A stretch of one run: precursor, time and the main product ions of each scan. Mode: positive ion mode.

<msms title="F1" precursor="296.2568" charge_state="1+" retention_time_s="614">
<Mz>95.085 81.070 109.101 130.159 261.220 123.116 121.100 255.242 243.209 135.116 279.230 149.132 93.070 278.246</Mz>
<y>100.0 79.9 76.2 70.1 67.9 58.6 44.7 44.3 39.6 33.9 30.6 29.9 29.2 29.1</y>
</msms>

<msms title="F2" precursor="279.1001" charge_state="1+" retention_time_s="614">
<Mz>223.075 251.069 195.080 167.085 233.059 219.056 149.023 81.070 95.085 95.049 121.101 109.101 131.049 135.116</Mz>
<y>100.0 69.6 47.9 45.2 20.1 16.9 15.3 14.7 7.6 7.5 5.8 5.3 5.3 5.0</y>
</msms>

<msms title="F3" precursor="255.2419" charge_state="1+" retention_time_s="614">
<Mz>130.158 255.242 156.137 83.085</Mz>
<y>100.0 35.1 10.4 2.1</y>
</msms>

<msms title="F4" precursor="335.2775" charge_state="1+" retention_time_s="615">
<Mz>89.059 133.085 85.101 195.122 151.096 107.070 177.111</Mz>
<y>100.0 42.5 36.1 34.2 11.5 8.4 6.1</y>
</msms>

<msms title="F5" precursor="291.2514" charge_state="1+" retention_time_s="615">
<Mz>89.059 151.096 85.101 133.085 249.183 107.070 83.085</Mz>
<y>100.0 41.9 29.1 18.7 13.0 7.4 2.6</y>
</msms>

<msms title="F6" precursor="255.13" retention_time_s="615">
<Mz>130.158 156.138 83.085</Mz>
<y>100.0 10.6 2.2</y>
</msms>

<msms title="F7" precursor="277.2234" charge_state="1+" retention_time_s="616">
<Mz>277.224 236.172 203.106 235.169 107.049 145.065 180.110 133.869 136.945 91.913</Mz>
<y>100.0 63.9 19.5 8.1 7.1 5.1 4.0 3.4 3.3 3.3</y>
</msms>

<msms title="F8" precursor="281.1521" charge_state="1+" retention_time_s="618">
<Mz>175.075 263.142 281.152 235.111 105.033 248.119 133.064 249.148 249.183 235.147 119.085 85.064</Mz>
<y>100.0 86.4 49.5 5.2 3.5 3.3 3.0 3.0 2.7 2.4 2.4 2.1</y>
</msms>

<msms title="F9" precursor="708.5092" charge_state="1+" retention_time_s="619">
<Mz>495.264 607.389 439.201 551.326 663.452 383.138 327.077 551.243</Mz>
<y>100.0 52.0 50.3 48.5 35.1 27.4 11.3 2.7</y>
</msms>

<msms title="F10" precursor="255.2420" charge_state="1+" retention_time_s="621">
<Mz>130.159 255.242 156.138</Mz>
<y>100.0 40.0 10.8</y>
</msms>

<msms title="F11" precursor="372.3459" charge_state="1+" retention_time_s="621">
<Mz>97.101 83.085 95.085 319.298 81.070 88.075 109.101 111.116 336.325 354.335 301.287 123.116 121.101 311.292</Mz>
<y>100.0 87.2 74.3 72.9 61.3 60.4 57.0 52.1 42.1 41.1 36.5 30.7 30.3 26.4</y>
</msms>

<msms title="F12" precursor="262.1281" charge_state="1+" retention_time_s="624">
<Mz>172.115 116.052 262.127</Mz>
<y>100.0 52.2 14.6</y>
</msms>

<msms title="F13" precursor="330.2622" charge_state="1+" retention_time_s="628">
<Mz>113.059 131.070 85.065 95.085 95.049 109.101 81.070 83.085 313.235 183.174 295.225 88.075 165.163 97.101</Mz>
<y>100.0 83.6 47.5 34.8 25.7 25.7 12.1 11.9 11.2 10.7 8.7 6.8 3.4 2.9</y>
</msms>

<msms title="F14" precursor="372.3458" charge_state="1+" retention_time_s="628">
<Mz>97.101 83.085 95.085 81.070 111.116 319.298 109.101 354.335 91.057 123.116 355.319 135.116 301.288 121.101</Mz>
<y>100.0 81.4 59.4 58.6 51.1 51.1 40.5 32.3 28.6 24.5 24.4 22.7 22.4 20.7</y>
</msms>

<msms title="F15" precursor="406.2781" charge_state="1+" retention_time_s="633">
<Mz>105.069 302.119 198.058 224.073 251.006 81.070 229.067 95.085 109.101 328.135 137.096</Mz>
<y>100.0 51.4 17.0 7.1 4.2 4.0 3.3 3.1 2.8 2.7 2.6</y>
</msms>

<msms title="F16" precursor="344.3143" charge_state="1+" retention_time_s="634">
<Mz>88.075 283.262 344.314 106.086 95.085 109.101 81.070</Mz>
<y>100.0 46.7 45.0 25.3 2.8 2.3 2.1</y>
</msms>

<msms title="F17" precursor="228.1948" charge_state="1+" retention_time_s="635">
<Mz>95.085 175.147 109.101 81.070 193.158 83.085 97.101 133.101 119.085 228.196 163.964 147.116 93.070 151.148</Mz>
<y>100.0 76.1 65.8 38.6 36.7 32.9 29.8 23.6 17.4 15.9 15.3 13.0 12.4 11.6</y>
</msms>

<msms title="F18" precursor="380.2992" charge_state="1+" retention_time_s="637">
<Mz>117.054 195.122 223.117 89.059 85.101 133.085 163.096 83.085 87.044 161.080 363.272 363.310 191.091</Mz>
<y>100.0 25.5 22.7 19.3 16.7 9.8 7.2 4.1 3.3 3.1 2.8 2.5 2.3</y>
</msms>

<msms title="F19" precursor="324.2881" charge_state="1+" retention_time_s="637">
<Mz>307.261 95.085 81.070 109.101 123.116 324.288 127.111 147.116 105.069 289.251 83.085 107.085 121.100 97.101</Mz>
<y>100.0 70.8 62.4 50.0 31.7 22.4 17.6 17.2 13.6 11.7 11.2 10.2 9.7 9.4</y>
</msms>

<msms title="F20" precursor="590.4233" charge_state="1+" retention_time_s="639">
<Mz>89.059 133.085 291.230 247.204 121.064 85.101 177.111 165.090 573.398 87.044 147.080 447.254 209.117 149.095</Mz>
<y>100.0 74.7 43.5 29.5 26.0 23.4 21.7 21.0 17.9 16.4 15.0 7.8 7.3 7.1</y>
</msms>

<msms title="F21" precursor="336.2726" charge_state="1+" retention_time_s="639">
<Mz>117.054 179.091 85.101 151.096 89.059 319.246 107.070 87.044 119.070 319.284 83.085 133.085 103.075 147.064</Mz>
<y>100.0 27.6 18.4 10.9 9.8 5.5 4.8 4.2 3.5 3.2 2.5 2.4 2.4 2.4</y>
</msms>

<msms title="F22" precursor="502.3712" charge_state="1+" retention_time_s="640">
<Mz>89.059 133.085 121.064 359.205 165.090 291.230 85.101 485.344 247.204 177.111 209.116 249.147 147.080 87.044</Mz>
<y>100.0 67.1 60.1 53.2 46.3 37.9 26.7 25.0 24.9 18.0 15.0 13.4 12.4 7.4</y>
</msms>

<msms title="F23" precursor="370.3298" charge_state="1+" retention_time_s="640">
<Mz>335.293 95.085 81.070 109.101 227.127 121.064 352.320 123.116 165.090 83.085 317.281 93.070 97.101 137.132</Mz>
<y>100.0 69.4 60.6 38.9 33.9 31.2 29.1 24.9 24.6 16.7 14.6 14.3 13.8 13.3</y>
</msms>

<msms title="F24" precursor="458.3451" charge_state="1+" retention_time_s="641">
<Mz>315.179 89.059 121.064 133.085 165.090 441.319 209.116 85.101 291.230 247.205 147.080 93.070 177.112 227.126</Mz>
<y>100.0 86.2 83.6 68.4 56.7 25.7 25.5 25.2 22.2 18.2 11.0 10.8 10.3 5.3</y>
</msms>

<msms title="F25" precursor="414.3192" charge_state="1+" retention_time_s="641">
<Mz>271.153 121.064 89.059 165.090 133.085 85.101 209.116 397.292 93.069 177.111 147.080 247.205 291.230 183.101</Mz>
<y>100.0 71.6 50.4 43.1 25.0 20.6 11.7 8.2 7.9 6.2 5.8 5.8 5.6 4.1</y>
</msms>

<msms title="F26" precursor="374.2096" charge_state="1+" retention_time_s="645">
<Mz>105.069 270.147 166.086 293.211 279.230</Mz>
<y>100.0 39.5 31.0 4.2 3.4</y>
</msms>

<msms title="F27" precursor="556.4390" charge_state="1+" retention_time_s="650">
<Mz>89.059 133.085 85.101 177.111 539.412 257.247 87.044 99.116 117.091 83.085 81.070 131.070 111.116 301.270</Mz>
<y>100.0 53.1 21.1 14.9 9.2 8.1 5.6 3.1 2.8 2.8 2.6 2.6 2.5 2.2</y>
</msms>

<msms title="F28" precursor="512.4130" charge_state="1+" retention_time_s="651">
<Mz>89.059 133.085 85.101 177.111 495.387 257.246 327.199 117.091 301.272 97.101 87.044 99.116 111.116</Mz>
<y>100.0 57.7 20.9 18.1 15.3 9.2 9.0 6.9 4.8 4.3 4.0 3.2 3.2</y>
</msms>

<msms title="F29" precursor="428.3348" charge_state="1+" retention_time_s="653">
<Mz>95.085 81.070 319.298 336.325 109.101 83.085 335.293 97.101 123.116 301.288 121.100 135.116 111.116 271.153</Mz>
<y>100.0 80.2 76.7 61.4 56.2 45.8 44.6 38.9 32.5 31.7 30.0 26.9 26.9 25.1</y>
</msms>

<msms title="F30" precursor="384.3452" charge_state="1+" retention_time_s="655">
<Mz>335.293 352.319 228.195 95.085 81.070 109.101 123.116 111.116 317.282 83.085 226.179 97.101 121.101 161.132</Mz>
<y>100.0 59.2 56.4 48.9 41.3 29.5 18.5 16.3 15.6 13.5 12.8 11.1 10.5 10.1</y>
</msms>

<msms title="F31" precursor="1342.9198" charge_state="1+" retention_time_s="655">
<Mz>495.264 663.451 607.388 439.201 551.326 383.139 327.076</Mz>
<y>100.0 70.9 55.2 52.7 47.7 22.1 7.5</y>
</msms>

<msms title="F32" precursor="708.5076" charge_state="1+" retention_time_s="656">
<Mz>495.263 439.201 607.388 551.325 663.450 383.139 327.076</Mz>
<y>100.0 55.2 54.2 52.5 38.1 31.9 13.4</y>
</msms>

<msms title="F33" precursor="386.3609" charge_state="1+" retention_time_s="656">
<Mz>336.324 319.298 95.085 368.350 83.085 97.101 81.070 109.101 301.287 111.116 123.116 121.101 135.116 161.132</Mz>
<y>100.0 89.8 80.8 78.6 75.6 67.5 62.6 44.2 42.5 31.9 29.0 25.3 24.4 20.7</y>
</msms>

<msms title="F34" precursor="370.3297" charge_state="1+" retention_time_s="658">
<Mz>106.086 88.075 370.330 309.277 352.319</Mz>
<y>100.0 49.2 17.4 13.5 3.7</y>
</msms>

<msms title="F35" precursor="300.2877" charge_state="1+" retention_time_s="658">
<Mz>283.262 300.289 95.085 81.070 282.278 89.060 83.085 163.147 155.142 240.118 109.101 121.023</Mz>
<y>100.0 42.6 21.7 15.7 15.1 5.3 5.0 4.5 4.2 3.7 3.7 3.5</y>
</msms>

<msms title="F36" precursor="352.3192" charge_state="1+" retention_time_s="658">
<Mz>95.085 335.293 81.070 109.101 123.116 352.320 127.111 83.085 317.282 97.101 137.132 121.101 135.116 175.147</Mz>
<y>100.0 97.0 94.7 75.9 45.7 21.0 19.4 16.7 16.1 15.5 14.9 12.3 10.1 9.3</y>
</msms>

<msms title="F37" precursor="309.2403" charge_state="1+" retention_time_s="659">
<Mz>277.215 81.070 151.111 93.069 95.085 79.054 109.101 161.132 107.085 125.096 133.100 95.049 135.116 149.132</Mz>
<y>100.0 32.0 29.6 23.9 22.6 20.9 20.3 19.3 19.1 17.2 17.1 16.8 16.8 16.5</y>
</msms>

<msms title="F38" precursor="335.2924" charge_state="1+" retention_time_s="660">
<Mz>95.085 335.293 81.070 109.101 123.116 83.085 107.085 135.116 317.281 93.069 121.100 97.101 79.054 137.132</Mz>
<y>100.0 91.3 89.0 57.5 27.4 20.4 18.6 17.5 15.9 15.7 14.4 14.1 11.3 9.8</y>
</msms>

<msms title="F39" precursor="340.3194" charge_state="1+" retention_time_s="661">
<Mz>97.101 83.085 81.070 111.116 95.085 340.322 305.282 109.101 287.272 141.127 123.116 125.132 323.294 295.298</Mz>
<y>100.0 88.3 56.5 51.9 48.6 46.9 40.4 38.1 26.3 25.8 24.3 21.7 20.1 18.5</y>
</msms>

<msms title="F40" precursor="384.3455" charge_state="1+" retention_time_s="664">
<Mz>335.293 95.085 81.070 352.320 109.101 123.116 366.334 83.085 121.100 97.101 317.283 338.340 133.101 137.132</Mz>
<y>100.0 59.3 53.8 36.6 33.9 19.2 16.6 14.4 13.4 12.1 11.0 10.1 9.6 9.6</y>
</msms>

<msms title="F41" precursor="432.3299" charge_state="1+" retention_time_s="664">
<Mz>263.236 245.225 295.262 95.085 97.101 81.070 109.101 83.085 123.116 147.116 149.132 137.132 135.116 161.132</Mz>
<y>100.0 79.1 62.9 53.4 49.0 46.4 44.6 43.7 25.8 20.0 19.4 18.6 18.2 17.7</y>
</msms>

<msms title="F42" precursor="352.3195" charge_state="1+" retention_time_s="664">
<Mz>335.293 95.085 81.070 109.101 317.282 121.101 135.116 83.085 107.085 93.070 97.101 123.116 299.271 352.318</Mz>
<y>100.0 79.3 78.7 45.3 37.0 31.5 28.7 25.4 23.8 20.7 20.3 20.2 15.7 15.3</y>
</msms>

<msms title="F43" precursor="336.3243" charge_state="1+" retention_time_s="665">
<Mz>319.298 81.070 95.085 336.325 83.085 156.138 109.101 115.057 97.101 222.098 121.101 135.116 91.054 107.085</Mz>
<y>100.0 95.2 86.1 61.2 57.9 54.1 53.0 50.6 46.7 40.8 32.0 31.5 30.7 28.7</y>
</msms>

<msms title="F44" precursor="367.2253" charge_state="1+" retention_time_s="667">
<Mz>309.148 123.116 217.158 324.171 289.120 95.085 135.116 349.307 288.860 83.086</Mz>
<y>100.0 23.6 20.3 18.3 16.7 15.1 13.9 11.8 11.6 9.2</y>
</msms>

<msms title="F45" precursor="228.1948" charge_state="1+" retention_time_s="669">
<Mz>95.085 175.147 109.101 81.070 83.085 193.158 97.101 119.085 133.101 163.964 228.195 147.116 111.080 93.069</Mz>
<y>100.0 78.0 59.3 41.5 39.8 32.1 29.1 21.4 18.9 14.4 13.5 13.2 11.2 11.0</y>
</msms>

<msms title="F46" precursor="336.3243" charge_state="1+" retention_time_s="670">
<Mz>95.085 319.298 81.070 109.101 83.085 336.325 97.101 301.287 121.101 123.116 135.117 133.100 107.085 111.116</Mz>
<y>100.0 95.3 84.7 69.6 57.8 54.4 53.1 50.7 42.6 36.1 30.0 24.5 22.9 21.5</y>
</msms>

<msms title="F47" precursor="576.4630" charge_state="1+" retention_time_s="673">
<Mz>105.000 85.101 345.208 97.101 531.405 111.116 123.010 273.187 291.197 77.005 83.085</Mz>
<y>100.0 11.9 11.7 9.8 9.4 8.0 7.0 5.9 5.1 4.8 4.3</y>
</msms>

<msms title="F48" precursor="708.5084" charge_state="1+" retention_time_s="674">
<Mz>495.264 551.327 439.201 607.389 663.451 383.139 327.076 607.299</Mz>
<y>100.0 49.5 48.4 48.3 39.9 30.4 11.7 2.8</y>
</msms>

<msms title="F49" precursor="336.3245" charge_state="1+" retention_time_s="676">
<Mz>95.085 81.070 319.298 109.101 83.085 97.101 301.287 123.116 336.325 135.116 121.101 147.117 133.100 107.085</Mz>
<y>100.0 93.8 67.6 63.6 54.4 47.6 39.0 33.9 31.6 28.1 26.3 22.7 22.4 22.3</y>
</msms>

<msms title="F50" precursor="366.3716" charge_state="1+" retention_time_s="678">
<Mz>366.371 83.085 97.101 349.345 95.085 81.070 331.333 111.116 121.101 135.116 109.101 149.132 100.076 107.085</Mz>
<y>100.0 56.5 55.1 47.9 43.3 40.3 29.2 28.4 28.1 27.0 25.2 22.8 20.0 16.2</y>
</msms>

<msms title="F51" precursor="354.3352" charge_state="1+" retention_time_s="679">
<Mz>103.075 97.101 83.085 111.116 81.070 95.085 109.101 135.116 301.289 123.116 319.297 125.132 161.132 107.085</Mz>
<y>100.0 72.3 62.0 49.8 43.0 40.4 25.1 21.7 12.9 11.6 11.5 11.2 11.2 9.5</y>
</msms>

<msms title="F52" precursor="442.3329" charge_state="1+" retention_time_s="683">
<Mz>319.298 95.085 81.070 336.324 109.101 301.287 97.101 83.085 123.116 121.101 135.116 93.069 133.100 393.281</Mz>
<y>100.0 77.8 68.1 58.9 49.3 48.8 37.8 35.9 28.1 27.9 21.4 17.1 16.5 15.9</y>
</msms>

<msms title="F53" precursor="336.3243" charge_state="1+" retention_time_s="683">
<Mz>95.085 81.070 319.298 109.101 83.085 301.287 336.325 97.101 123.116 121.101 135.116 133.100 107.085 147.116</Mz>
<y>100.0 92.9 86.6 63.3 60.2 55.0 50.9 47.2 34.9 30.2 29.0 25.0 21.7 20.8</y>
</msms>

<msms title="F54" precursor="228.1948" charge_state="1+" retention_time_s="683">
<Mz>95.085 175.147 109.101 83.085 97.101 81.070 193.158 133.100 119.085 228.195 163.964 111.080 116.951 151.148</Mz>
<y>100.0 75.5 63.0 32.6 31.9 31.3 31.0 22.5 20.1 19.5 17.4 13.7 12.2 10.5</y>
</msms>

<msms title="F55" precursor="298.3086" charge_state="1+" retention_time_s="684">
<Mz>298.309 228.232 77.059 77.985</Mz>
<y>100.0 12.6 2.0 1.9</y>
</msms>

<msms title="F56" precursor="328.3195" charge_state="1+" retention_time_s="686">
<Mz>328.320 311.293 310.309 95.085 85.101 97.101 109.101 81.070 83.085 123.116 267.266 91.913 111.116</Mz>
<y>100.0 66.3 20.3 16.7 12.5 8.1 7.2 6.7 5.7 4.7 2.1 1.9 1.5</y>
</msms>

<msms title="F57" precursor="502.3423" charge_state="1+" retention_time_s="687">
<Mz>401.222 457.285 345.160 289.097</Mz>
<y>100.0 46.1 31.2 6.9</y>
</msms>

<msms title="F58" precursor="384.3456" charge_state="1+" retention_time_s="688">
<Mz>338.340 321.314 97.101 303.303 83.085 95.085 135.116 81.070 111.116 121.101 109.101 149.132 114.091 100.075</Mz>
<y>100.0 32.2 24.1 23.7 23.7 17.5 13.8 13.3 12.9 11.2 11.0 10.6 8.6 8.4</y>
</msms>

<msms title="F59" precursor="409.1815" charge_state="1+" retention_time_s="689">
<Mz>172.115 116.052 204.087 89.042</Mz>
<y>100.0 56.3 17.9 4.4</y>
</msms>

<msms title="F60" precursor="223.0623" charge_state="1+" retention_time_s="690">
<Mz>223.062 112.966 140.961 158.972 181.987 196.112 201.099 96.112 78.873 207.033</Mz>
<y>100.0 13.0 10.6 9.8 7.9 7.4 7.1 7.1 6.9 6.8</y>
</msms>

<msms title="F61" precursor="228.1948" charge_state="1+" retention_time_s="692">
<Mz>95.085 175.147 109.101 193.158 83.085 81.070 97.101 133.101 119.085 228.195 93.069 151.148 111.080 163.964</Mz>
<y>100.0 66.6 60.9 31.4 31.2 30.5 21.2 21.0 16.3 13.5 10.7 10.6 9.7 9.4</y>
</msms>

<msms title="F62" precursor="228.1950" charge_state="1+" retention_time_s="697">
<Mz>95.085 175.147 109.101 83.085 81.070 193.158 97.101 133.101 228.195 119.085 163.964 93.070 151.147 211.169</Mz>
<y>100.0 73.8 57.8 35.5 34.5 28.5 25.8 20.0 16.7 15.9 14.4 13.2 12.2 11.7</y>
</msms>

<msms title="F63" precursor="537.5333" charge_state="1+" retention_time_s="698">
<Mz>282.278 281.294 299.304 537.533</Mz>
<y>100.0 28.4 21.2 6.9</y>
</msms>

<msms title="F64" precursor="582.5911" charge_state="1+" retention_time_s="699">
<Mz>282.278 281.294 299.304 537.533</Mz>
<y>100.0 35.4 22.6 22.0</y>
</msms>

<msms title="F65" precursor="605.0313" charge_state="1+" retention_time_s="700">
<Mz>302.011 135.026 167.993 91.054 166.998 197.949 134.018 333.983 270.038 191.993</Mz>
<y>100.0 67.5 30.8 7.5 7.3 6.4 5.8 4.7 2.2 2.2</y>
</msms>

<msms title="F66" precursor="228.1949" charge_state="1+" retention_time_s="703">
<Mz>95.085 175.147 109.101 81.070 193.158 83.085 97.101 133.101 119.085 228.196 163.964 147.116 111.080 151.147</Mz>
<y>100.0 78.0 59.5 38.6 35.5 33.4 30.4 22.0 18.2 15.3 13.0 12.8 12.7 12.5</y>
</msms>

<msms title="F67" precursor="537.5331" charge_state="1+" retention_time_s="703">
<Mz>282.278 281.294 299.304 537.530</Mz>
<y>100.0 30.4 22.0 6.3</y>
</msms>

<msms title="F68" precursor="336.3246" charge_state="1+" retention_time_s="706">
<Mz>95.085 81.070 319.298 109.101 83.085 97.101 301.287 336.324 121.101 123.116 135.116 133.101 147.116 107.085</Mz>
<y>100.0 92.4 79.6 65.2 55.4 50.0 49.1 35.6 35.3 32.7 26.5 25.0 21.2 20.2</y>
</msms>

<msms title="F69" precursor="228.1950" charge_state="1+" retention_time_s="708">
<Mz>95.085 175.147 109.101 81.070 83.085 193.158 97.101 133.101 119.085 228.195 93.069 147.116 111.080 151.148</Mz>
<y>100.0 79.5 69.1 44.4 39.3 29.3 27.1 20.8 20.8 16.6 13.8 13.1 12.8 12.3</y>
</msms>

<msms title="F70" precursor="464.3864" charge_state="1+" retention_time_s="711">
<Mz>91.054 464.387 181.100 120.080 106.065 166.077</Mz>
<y>100.0 80.5 31.2 12.4 10.0 4.2</y>
</msms>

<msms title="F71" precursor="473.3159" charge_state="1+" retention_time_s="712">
<Mz>361.191 305.128 417.254 249.066 473.315</Mz>
<y>100.0 44.6 35.3 24.6 8.3</y>
</msms>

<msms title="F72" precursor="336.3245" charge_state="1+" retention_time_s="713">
<Mz>319.299 95.085 109.101 97.101 336.325 81.070 83.085 301.287 123.116 121.101 111.116 93.070 147.116 107.085</Mz>
<y>100.0 81.9 61.6 59.8 55.5 54.6 50.9 50.8 38.5 34.2 25.8 14.8 14.0 13.1</y>
</msms>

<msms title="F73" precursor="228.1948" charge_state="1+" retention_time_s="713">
<Mz>95.085 175.147 109.101 83.085 81.070 193.158 163.964 97.101 133.101 119.085 116.951 228.196 211.169 147.116</Mz>
<y>100.0 80.1 66.6 40.7 39.0 31.3 25.8 25.3 24.1 19.2 16.6 15.2 14.8 14.0</y>
</msms>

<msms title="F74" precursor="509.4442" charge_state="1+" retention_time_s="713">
<Mz>464.387 91.054 181.100 120.080 106.065 166.077</Mz>
<y>100.0 53.9 17.1 8.1 6.8 2.3</y>
</msms>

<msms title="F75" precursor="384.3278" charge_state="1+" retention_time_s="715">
<Mz>95.085 319.298 81.070 109.101 83.085 301.288 336.325 97.101 123.116 121.101 135.116 384.327 93.070 133.101</Mz>
<y>100.0 93.5 89.4 62.5 54.8 52.7 48.9 48.6 38.2 35.4 29.7 25.8 21.7 20.8</y>
</msms>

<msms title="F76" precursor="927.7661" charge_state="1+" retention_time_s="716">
<Mz>464.387 91.054 181.100 827.951 106.065 120.080 417.798 284.804 213.775 246.740 75.915</Mz>
<y>100.0 42.2 13.4 3.6 3.6 3.2 3.1 3.0 3.0 2.9 2.5</y>
</msms>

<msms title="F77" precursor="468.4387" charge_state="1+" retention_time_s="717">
<Mz>228.195 175.147 95.085 193.158 109.101 211.168 83.085 97.101 81.070 133.101 119.085 151.148 147.116 111.080</Mz>
<y>100.0 69.3 52.9 46.5 35.6 25.9 23.4 21.5 17.9 15.8 12.5 12.2 9.4 6.9</y>
</msms>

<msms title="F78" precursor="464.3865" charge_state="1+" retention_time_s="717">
<Mz>91.054 464.387 181.100 120.080 106.065 166.077 296.293</Mz>
<y>100.0 94.7 31.1 14.1 10.7 3.9 2.1</y>
</msms>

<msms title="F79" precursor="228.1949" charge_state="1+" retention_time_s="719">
<Mz>95.085 175.147 109.101 81.070 83.085 193.158 97.101 133.101 119.085 163.964 151.147 147.116 211.168 228.195</Mz>
<y>100.0 89.2 69.2 44.1 37.4 34.9 30.1 21.9 18.4 17.2 16.1 15.1 14.0 13.9</y>
</msms>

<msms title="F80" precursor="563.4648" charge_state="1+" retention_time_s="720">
<Mz>209.116 237.111 153.054 181.049 191.106 293.173 111.044 219.100 507.404</Mz>
<y>100.0 75.0 11.6 8.1 6.9 6.3 2.7 2.5 2.0</y>
</msms>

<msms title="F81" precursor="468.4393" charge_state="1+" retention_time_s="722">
<Mz>228.195 175.147 226.180 95.085 109.101 193.158 83.085 97.101 81.070 211.169 133.100 119.085 147.116 180.174</Mz>
<y>100.0 73.2 49.9 48.9 34.6 34.2 25.1 22.3 22.1 20.4 19.7 15.7 14.1 11.8</y>
</msms>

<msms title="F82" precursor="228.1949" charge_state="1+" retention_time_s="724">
<Mz>95.085 175.147 109.101 81.070 83.085 193.158 97.101 133.100 119.085 163.964 228.195 116.951 93.070 211.169</Mz>
<y>100.0 74.5 64.6 39.2 38.0 31.2 29.4 23.2 23.0 15.9 15.9 13.7 12.6 10.7</y>
</msms>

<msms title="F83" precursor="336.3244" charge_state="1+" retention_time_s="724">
<Mz>95.085 81.070 109.101 319.298 83.085 97.101 301.287 123.116 121.101 336.325 135.116 133.101 107.085 93.070</Mz>
<y>100.0 84.2 69.7 68.8 52.2 50.4 37.0 34.7 34.2 34.0 28.6 26.1 25.8 22.4</y>
</msms>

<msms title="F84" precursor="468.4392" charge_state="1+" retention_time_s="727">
<Mz>228.195 175.148 193.158 95.085 109.101 211.168 83.085 97.101 81.070 119.085 133.101 151.148 147.116 149.132</Mz>
<y>100.0 71.5 44.9 42.1 29.7 24.7 23.9 19.2 16.5 13.2 12.8 10.2 8.2 7.6</y>
</msms>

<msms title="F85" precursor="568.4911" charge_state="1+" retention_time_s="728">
<Mz>341.304 313.272 210.184 95.085 85.101 81.070 109.101 97.101 83.085 228.195 238.216 123.116 111.117 551.465</Mz>
<y>100.0 22.8 13.2 10.6 7.3 7.1 6.2 5.3 5.0 4.9 4.5 4.2 2.6 2.4</y>
</msms>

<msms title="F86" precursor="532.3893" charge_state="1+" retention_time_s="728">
<Mz>375.207 431.269 487.332 319.145 263.081</Mz>
<y>100.0 51.0 42.4 33.8 14.2</y>
</msms>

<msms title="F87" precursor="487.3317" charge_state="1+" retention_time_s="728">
<Mz>375.207 431.269 319.144 263.082 487.329</Mz>
<y>100.0 47.0 46.8 34.2 5.2</y>
</msms>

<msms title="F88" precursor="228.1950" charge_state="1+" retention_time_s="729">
<Mz>95.085 175.147 109.101 81.070 193.158 83.085 133.101 97.101 163.965 119.085 228.195 151.147 147.116 116.951</Mz>
<y>100.0 81.7 67.6 41.0 34.3 34.2 22.9 21.9 20.2 19.0 16.2 14.2 13.2 12.5</y>
</msms>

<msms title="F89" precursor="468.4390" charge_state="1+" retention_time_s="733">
<Mz>228.195 175.147 193.158 95.085 109.101 211.168 83.085 81.070 97.101 133.101 93.069 119.085 151.147 210.185</Mz>
<y>100.0 62.9 40.9 36.8 28.3 21.4 20.8 17.2 16.0 14.1 10.3 10.2 8.7 5.6</y>
</msms>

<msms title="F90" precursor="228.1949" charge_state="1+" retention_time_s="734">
<Mz>95.085 175.147 109.101 81.070 83.085 193.158 97.101 133.101 163.964 119.085 116.951 147.116 228.195 151.148</Mz>
<y>100.0 79.2 64.4 41.3 35.8 34.9 28.8 25.4 21.7 16.6 15.7 13.4 13.1 12.0</y>
</msms>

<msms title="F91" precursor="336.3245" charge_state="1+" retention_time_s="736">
<Mz>95.085 81.070 319.298 109.101 83.085 97.101 121.101 301.287 123.116 336.323 107.085 135.116 93.070 91.054</Mz>
<y>100.0 75.7 74.5 64.6 59.3 50.5 41.6 38.8 36.5 34.1 22.4 22.3 20.3 20.3</y>
</msms>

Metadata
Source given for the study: environmental samples
Acquired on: Q Exactive
Setting: Amazon rain-forest soil
Material: soil dissolved organic matter
Extract: solid phase extraction (PPL), methanol
Method: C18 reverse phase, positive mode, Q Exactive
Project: Soil DOM
Keywords: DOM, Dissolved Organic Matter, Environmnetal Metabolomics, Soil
